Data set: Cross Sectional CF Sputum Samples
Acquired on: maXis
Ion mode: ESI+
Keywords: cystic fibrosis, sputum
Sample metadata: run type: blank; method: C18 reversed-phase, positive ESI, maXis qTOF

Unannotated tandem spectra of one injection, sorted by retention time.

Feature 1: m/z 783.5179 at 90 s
146.9839 7
180.8955 7
184.0727 100
193.7684 9
296.7829 6
536.2426 6
536.2748 8
666.4760 22
725.5539 12
726.5709 10

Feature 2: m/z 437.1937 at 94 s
155.0679 13
190.0809 13
191.1238 13
234.1584 18
234.7672 12
265.1831 14
284.3008 12
334.1754 14
337.1071 12
437.1913 100

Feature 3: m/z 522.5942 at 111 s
111.0455 12
167.0850 10
184.0741 20
203.1010 10
339.2909 16
345.2288 11
369.1537 12
396.2823 10
441.7881 9
522.5974 100

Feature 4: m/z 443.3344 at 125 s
119.0812 10
136.0754 16
158.0153 11
158.9638 11
231.0632 11
268.1308 13
297.1326 11
358.1684 11
373.7130 14
443.3322 100

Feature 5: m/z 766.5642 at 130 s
125.0005 12
146.9847 12
184.0728 100
185.0746 10
387.2902 20
515.4522 9
561.4902 13
583.4670 15
627.5330 18
628.5370 14

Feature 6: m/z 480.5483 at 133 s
89.0595 12
125.0700 13
151.0226 15
162.0487 16
177.1083 14
214.2533 16
255.0682 12
316.1502 14
419.3141 13
480.5509 100

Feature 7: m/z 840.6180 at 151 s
86.0980 16
147.1898 13
167.9804 16
184.0734 100
185.0742 23
255.2334 16
578.5394 13
770.5000 26
782.5683 23
783.5883 20

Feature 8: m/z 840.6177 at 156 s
86.0999 12
136.9371 13
184.0733 100
185.0798 24
622.4768 12
770.4884 16
782.4999 17
782.5573 30
782.6968 12
838.7634 12

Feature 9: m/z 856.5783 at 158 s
115.9008 10
146.9785 20
184.0714 100
185.0758 16
329.1434 11
398.2556 10
673.5013 16
796.5265 13
798.5125 29
804.5447 11

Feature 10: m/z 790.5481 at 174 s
164.0105 43
184.0744 100
184.1047 15
185.0795 17
627.5259 14
649.5190 20
653.5464 22
723.5219 15
729.4887 14
747.4855 13

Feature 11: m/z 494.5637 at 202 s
90.9736 6
151.0125 6
184.0719 7
184.8873 8
270.3170 6
275.1147 6
298.0234 7
365.1649 7
445.0020 6
494.5643 100

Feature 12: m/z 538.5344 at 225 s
226.0947 14
258.0019 14
281.2962 40
282.2796 100
283.2805 31
284.2601 14
299.3036 55
300.3106 21
452.0706 14
536.6115 42

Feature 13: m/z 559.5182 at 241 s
90.9834 9
135.0017 9
217.0824 9
222.0042 9
226.9552 12
271.0227 9
352.8127 9
371.1660 10
413.2594 9
559.5183 100

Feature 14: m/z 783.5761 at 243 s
120.9627 11
184.0725 100
186.0735 13
215.1300 12
339.8023 13
357.0328 11
365.2910 11
378.9031 11
444.9022 11
532.7957 10
